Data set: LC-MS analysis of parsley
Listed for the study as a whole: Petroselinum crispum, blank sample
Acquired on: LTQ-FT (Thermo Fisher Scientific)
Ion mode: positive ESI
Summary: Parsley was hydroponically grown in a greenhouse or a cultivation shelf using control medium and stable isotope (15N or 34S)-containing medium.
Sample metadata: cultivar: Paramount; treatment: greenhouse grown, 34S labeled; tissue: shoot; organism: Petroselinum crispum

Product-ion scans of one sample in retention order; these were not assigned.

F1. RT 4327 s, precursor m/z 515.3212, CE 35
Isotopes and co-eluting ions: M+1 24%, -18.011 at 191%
strong	216.172; 329.244; 335.305; 345.422; 353.389; 389.170; 405.303; 407.127; 427.208; 441.660; 469.417; 479.406; 497.418
medium	163.088; 177.029; 239.063; 248.881; 313.140; 323.230; 341.134; 351.397; 358.248; 372.705; 380.746; 383.243; 395.403; 419.417; 423.410; 425.182; 433.910; 444.305; 457.447; 473.247; 483.453; 496.745; 503.037

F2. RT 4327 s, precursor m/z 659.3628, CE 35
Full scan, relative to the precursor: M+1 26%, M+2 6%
strong	304.370; 335.210; 336.341; 352.374; 369.273; 370.346; 378.417; 388.342; 420.019; 443.338; 444.410; 461.340; 462.306; 479.177; 480.311; 498.206
medium	223.049; 244.235; 262.310; 315.301; 316.340; 318.371; 326.380; 327.870; 333.241; 334.331; 342.376; 345.278; 351.163; 377.252; 390.351; 405.284; 418.885; 431.379; 497.373; 642.284

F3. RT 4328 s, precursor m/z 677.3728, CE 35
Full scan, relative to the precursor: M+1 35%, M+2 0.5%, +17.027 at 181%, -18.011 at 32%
strong	271.118; 423.301; 490.282; 549.373; 570.743; 597.935; 618.573; 647.583; 661.174; 661.803
medium	210.890; 232.951; 283.029; 289.057; 293.045; 333.156; 356.720; 395.093; 414.315; 435.279; 441.305; 448.330; 477.309; 507.823; 519.013; 533.330; 536.335; 539.275; 547.866; 553.268; 561.460; 589.388; 590.081; 604.121; 650.692; 652.158

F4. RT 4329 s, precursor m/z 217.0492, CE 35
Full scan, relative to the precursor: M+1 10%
strong	201.971; 202.986
medium	173.026; 174.096

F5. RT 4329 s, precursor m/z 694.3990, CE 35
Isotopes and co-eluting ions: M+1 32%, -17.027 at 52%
strong	358.331; 615.601
medium	277.331; 534.314; 535.053; 598.696
weak	678.656

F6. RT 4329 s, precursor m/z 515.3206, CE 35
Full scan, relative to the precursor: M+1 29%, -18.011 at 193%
strong	497.166
medium	209.124; 261.280; 263.234; 283.337; 299.371; 300.975; 326.208; 331.389; 351.226; 367.142; 385.285; 405.300; 425.015; 427.214; 429.020; 441.396; 457.093; 461.330; 467.911; 473.734; 485.450; 486.342; 497.827
weak	173.135; 193.011; 211.173; 269.013; 285.287; 325.322; 343.122; 357.203; 382.258; 383.667; 439.066; 454.665

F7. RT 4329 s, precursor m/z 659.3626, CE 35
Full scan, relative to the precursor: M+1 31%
strong	335.291; 336.315; 352.319; 370.365; 378.229; 443.351; 444.362; 462.429; 480.352; 498.394; 642.062
medium	237.175; 261.285; 273.262; 292.907; 314.343; 316.268; 327.247; 333.379; 334.348; 341.307; 342.374; 345.962; 353.832; 387.030; 388.245; 389.286; 405.173; 406.224; 420.334; 426.343; 479.163; 497.432; 619.164; 642.766; 643.901

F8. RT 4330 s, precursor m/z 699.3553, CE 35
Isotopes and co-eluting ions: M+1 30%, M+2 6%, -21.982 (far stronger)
strong	537.353
medium	365.094; 538.355
weak	347.198; 421.199

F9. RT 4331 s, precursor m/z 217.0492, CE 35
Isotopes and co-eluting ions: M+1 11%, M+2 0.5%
strong	201.909; 203.023
medium	173.030; 174.101
weak	189.007

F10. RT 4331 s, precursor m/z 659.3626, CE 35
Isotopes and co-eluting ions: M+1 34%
strong	318.385; 335.079; 336.284; 351.262; 352.341; 377.338; 388.423; 420.271; 426.443; 443.329; 444.367; 461.271; 462.422; 479.313; 480.288; 498.221; 642.234
medium	210.123; 213.126; 261.057; 262.263; 269.140; 286.274; 306.111; 327.118; 328.237; 353.262; 382.300; 401.289; 402.190; 405.467; 406.393; 408.419; 415.926; 419.354; 425.305

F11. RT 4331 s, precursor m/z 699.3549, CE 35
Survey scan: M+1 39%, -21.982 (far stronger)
strong	537.324
medium	365.075; 538.383
weak	347.122; 421.263

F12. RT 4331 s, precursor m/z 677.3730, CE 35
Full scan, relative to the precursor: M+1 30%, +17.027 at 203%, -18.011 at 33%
strong	267.190; 271.007; 323.207; 479.376; 515.373; 521.066; 555.192; 579.460; 630.289; 642.939; 661.468
medium	241.280; 251.090; 265.081; 313.320; 356.798; 373.462; 379.337; 397.086; 398.966; 411.353; 425.338; 457.296; 467.307; 529.362; 531.449; 538.905; 542.709; 547.267; 575.342; 595.920; 613.851; 621.036; 634.017; 644.578; 662.929

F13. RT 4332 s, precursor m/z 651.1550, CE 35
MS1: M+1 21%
strong	271.077; 519.213
weak	433.115; 475.124; 564.976

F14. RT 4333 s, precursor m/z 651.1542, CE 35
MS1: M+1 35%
strong	271.070; 519.125
medium	433.041; 565.038
weak	403.140; 475.252; 632.945

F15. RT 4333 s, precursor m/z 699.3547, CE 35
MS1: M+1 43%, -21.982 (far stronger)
strong	537.408
medium	365.169; 538.453
weak	347.212; 421.232

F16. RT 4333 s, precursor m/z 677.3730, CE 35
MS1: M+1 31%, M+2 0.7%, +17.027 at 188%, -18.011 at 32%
strong	271.072; 278.187; 291.200; 309.203; 348.930; 417.380; 468.958; 477.013; 511.406; 512.828; 533.546; 561.642; 571.496; 600.163; 601.559; 661.185
medium	247.063; 301.240; 313.242; 330.104; 359.438; 371.203; 377.295; 382.795; 388.444; 462.314; 467.190; 487.413; 549.471; 589.051; 591.409; 593.537; 618.638; 625.743; 656.774; 671.298

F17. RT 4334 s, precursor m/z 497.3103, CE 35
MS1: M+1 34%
strong	318.173; 336.319; 352.167; 370.419; 444.339; 462.474; 480.281
medium	173.123; 210.267; 214.164; 244.256; 262.275; 268.282; 283.315; 290.305; 298.316; 302.215; 304.214; 321.124; 328.377; 334.228; 342.265; 346.398; 348.933; 364.170; 366.913; 378.345; 388.323; 394.416; 406.313; 452.201; 453.323; 454.330; 481.340
weak	439.173; 463.929

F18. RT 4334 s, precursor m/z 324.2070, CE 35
strong	268.113
weak	212.124

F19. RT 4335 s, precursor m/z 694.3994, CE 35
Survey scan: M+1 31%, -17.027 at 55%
strong	353.252; 453.408; 481.322; 482.301; 497.173; 658.928; 659.529; 676.082; 676.787
medium	242.996; 261.057; 291.278; 335.208; 454.256; 479.291; 513.700; 514.483; 651.593; 661.410
weak	230.206; 254.003; 263.169; 269.029; 271.066; 375.447; 421.106; 446.526; 515.372; 560.794; 576.530; 592.919; 603.505; 631.886; 633.460; 644.426; 649.951

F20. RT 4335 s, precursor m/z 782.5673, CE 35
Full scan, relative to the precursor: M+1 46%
strong	403.202; 404.202; 652.000
medium	284.080; 405.150; 566.272; 698.249; 740.142; 766.382
weak	283.217; 285.076; 473.439; 520.298; 521.206; 607.741; 608.344; 634.257; 741.556

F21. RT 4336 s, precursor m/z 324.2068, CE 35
strong	268.117
weak	212.088

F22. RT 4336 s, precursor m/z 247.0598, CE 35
strong	232.069
weak	217.015; 229.169

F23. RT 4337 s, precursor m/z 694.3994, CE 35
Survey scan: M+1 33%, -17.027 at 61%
strong	353.292; 453.281; 481.306; 497.195; 676.425
medium	261.068; 303.087; 335.273; 413.321; 454.281; 482.438; 511.824; 514.267; 514.891; 520.949; 544.242; 562.333; 595.697; 596.622; 598.359; 658.838; 675.343; 677.155; 684.987
weak	243.229; 255.194; 316.872; 386.315; 468.783; 479.210; 532.467; 605.373; 614.779; 645.683; 651.435; 659.440

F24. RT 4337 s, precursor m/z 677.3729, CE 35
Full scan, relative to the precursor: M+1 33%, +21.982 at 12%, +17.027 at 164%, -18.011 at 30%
strong	453.323; 515.468; 573.214; 618.927; 645.052; 653.780; 659.532
medium	193.097; 226.091; 271.142; 313.365; 325.196; 339.013; 382.844; 390.372; 413.389; 415.167; 425.028; 465.182; 473.321; 484.998; 493.222; 497.314; 503.034; 505.427; 523.533; 525.310; 529.190; 530.339; 531.737; 547.078; 547.844; 590.449; 617.200; 631.085; 634.574

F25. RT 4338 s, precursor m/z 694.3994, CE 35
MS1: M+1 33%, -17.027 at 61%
strong	482.196; 597.650; 677.313
medium	337.143; 363.101; 371.429; 381.194; 401.331; 435.226; 437.232; 454.182; 455.377; 483.453; 498.014; 501.250; 507.602; 519.068; 551.680; 560.952; 568.637; 591.204; 596.769; 607.462; 615.655; 626.081; 659.373
weak	202.922; 353.201; 465.310; 505.494; 509.428; 523.756; 549.379; 599.138; 642.592; 651.496

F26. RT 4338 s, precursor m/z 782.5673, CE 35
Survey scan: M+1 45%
strong	403.240; 404.233; 652.207
medium	503.796; 608.065; 651.223; 698.203; 766.272
weak	255.031; 283.283; 335.360; 473.187; 502.706; 504.591; 522.367; 565.244; 566.246; 607.241; 637.227; 739.323

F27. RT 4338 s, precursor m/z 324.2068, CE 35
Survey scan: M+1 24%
strong	268.178
weak	212.100

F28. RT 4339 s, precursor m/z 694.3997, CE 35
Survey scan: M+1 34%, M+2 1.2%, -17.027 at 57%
strong	453.298; 481.238; 482.256; 497.104; 676.587
medium	243.254; 254.911; 307.247; 335.370; 353.398; 401.046; 405.185; 438.390; 448.498; 479.281; 483.236; 513.467; 515.078; 532.376; 534.649; 553.724; 579.295; 595.504; 596.693; 610.185; 620.647; 630.621; 632.595; 658.284; 659.294; 662.040; 664.220; 675.514
weak	271.989; 626.285; 679.392

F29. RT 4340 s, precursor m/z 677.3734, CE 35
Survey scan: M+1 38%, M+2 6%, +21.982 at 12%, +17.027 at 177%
strong	497.209; 632.653; 659.366
medium	231.160; 261.262; 264.288; 400.486; 401.695; 431.397; 446.203; 455.105; 515.175; 539.539; 554.119; 567.491; 577.478; 589.609; 603.223; 613.043; 615.093; 619.558; 641.260; 658.327
weak	387.375; 416.869; 453.096

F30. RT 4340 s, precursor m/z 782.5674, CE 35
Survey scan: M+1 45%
strong	403.185; 404.237; 652.331
medium	504.490; 586.622; 608.139; 651.620; 698.132; 740.214; 766.211
weak	284.134; 495.163; 502.375; 520.594; 535.372; 620.727; 630.583; 643.573; 655.601; 691.376; 717.454; 723.943; 726.270

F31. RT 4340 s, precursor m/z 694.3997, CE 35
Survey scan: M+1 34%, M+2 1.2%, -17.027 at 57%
strong	455.218; 483.347; 597.081; 597.702; 658.981; 677.270
medium	241.044; 309.184; 338.745; 345.231; 350.808; 411.139; 420.973; 445.010; 453.757; 468.419; 471.451; 482.268; 491.056; 492.956; 498.568; 515.974; 533.247; 541.565; 545.207; 546.458; 563.474; 565.414; 616.222; 635.454; 647.179; 651.801; 657.922; 659.632; 662.835; 665.031

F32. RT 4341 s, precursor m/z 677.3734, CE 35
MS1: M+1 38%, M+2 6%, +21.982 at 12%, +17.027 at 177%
strong	340.109; 357.373; 467.533; 561.294; 610.465; 631.876; 659.765; 660.444
medium	239.172; 271.225; 294.281; 315.290; 395.144; 407.112; 453.103; 462.410; 516.265; 532.519; 549.530; 597.027; 615.778

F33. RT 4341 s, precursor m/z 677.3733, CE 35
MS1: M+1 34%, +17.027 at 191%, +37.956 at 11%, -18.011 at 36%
strong	271.098; 324.194; 405.375; 408.834; 428.993; 467.566; 471.547; 498.301; 513.404; 521.052; 543.508; 565.536; 577.499; 588.619; 589.776; 595.841; 605.738; 616.736; 640.854; 641.881; 650.329; 656.336; 657.512; 658.897; 660.012
medium	288.941; 391.276; 395.392; 425.512; 462.200; 466.258; 515.575; 571.207; 618.627; 619.509

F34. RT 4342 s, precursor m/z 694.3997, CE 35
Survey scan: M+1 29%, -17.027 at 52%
strong	455.220; 482.213; 597.023; 597.716; 659.076; 677.468
medium	217.107; 218.133; 251.274; 277.281; 367.850; 378.824; 381.142; 401.059; 430.344; 431.733; 441.451; 454.502; 465.677; 480.684; 483.427; 491.442; 497.964; 505.247; 535.657; 539.196; 565.091; 603.918; 608.372; 609.275; 624.248; 635.739; 637.425; 642.055; 649.637; 663.237

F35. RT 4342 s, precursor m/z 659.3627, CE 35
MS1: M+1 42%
strong	315.094; 335.303; 351.307; 369.206; 387.364; 405.293; 443.293; 461.304; 479.349; 641.572
medium	243.038; 256.890; 267.280; 297.080; 311.258; 321.289; 323.062; 327.178; 333.330; 363.285; 377.145; 389.257; 413.287; 415.477; 419.455; 423.302; 427.185; 431.235; 494.734; 497.432; 551.578; 556.569; 595.372; 609.114; 627.512; 640.939

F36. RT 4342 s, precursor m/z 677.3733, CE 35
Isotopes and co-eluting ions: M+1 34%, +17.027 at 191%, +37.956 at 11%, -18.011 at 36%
strong	207.185; 253.016; 261.027; 263.019; 273.060; 301.129; 309.070; 328.358; 354.887; 356.035; 396.675; 404.394; 407.362; 453.830; 459.293; 488.383; 500.173; 516.068; 530.262; 549.534; 556.185; 560.501; 570.067; 587.047; 600.295; 610.527; 612.259; 616.228; 619.617; 623.111; 624.825; 631.898; 643.701; 658.195; 659.608; 660.336

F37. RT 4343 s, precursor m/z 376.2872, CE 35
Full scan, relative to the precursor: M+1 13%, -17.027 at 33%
strong	176.138; 184.967; 196.090; 230.849; 234.152; 257.219; 261.044; 269.176; 278.007; 321.058; 330.392; 331.184; 335.064; 341.295; 359.390
medium	105.987; 111.138; 150.854; 181.065; 182.115; 205.181; 208.242; 209.211; 219.172; 237.247; 242.023; 243.110; 248.065; 267.095; 291.919; 297.221; 308.673; 320.342; 326.847; 340.417

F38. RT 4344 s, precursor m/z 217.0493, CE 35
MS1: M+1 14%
strong	201.931
medium	173.007

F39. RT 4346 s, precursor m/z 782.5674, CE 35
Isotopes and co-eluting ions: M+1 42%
strong	502.469; 520.426
medium	409.450; 491.980; 572.028; 599.609; 664.480
weak	312.825; 324.271; 401.367; 403.152; 504.134; 648.611; 672.394; 700.979; 747.440; 763.029

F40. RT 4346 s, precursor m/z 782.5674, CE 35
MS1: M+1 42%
strong	403.278; 502.397; 520.395; 651.155
medium	283.151; 521.349; 565.164; 697.212; 765.526
weak	311.338; 401.414; 503.296; 607.159; 739.265
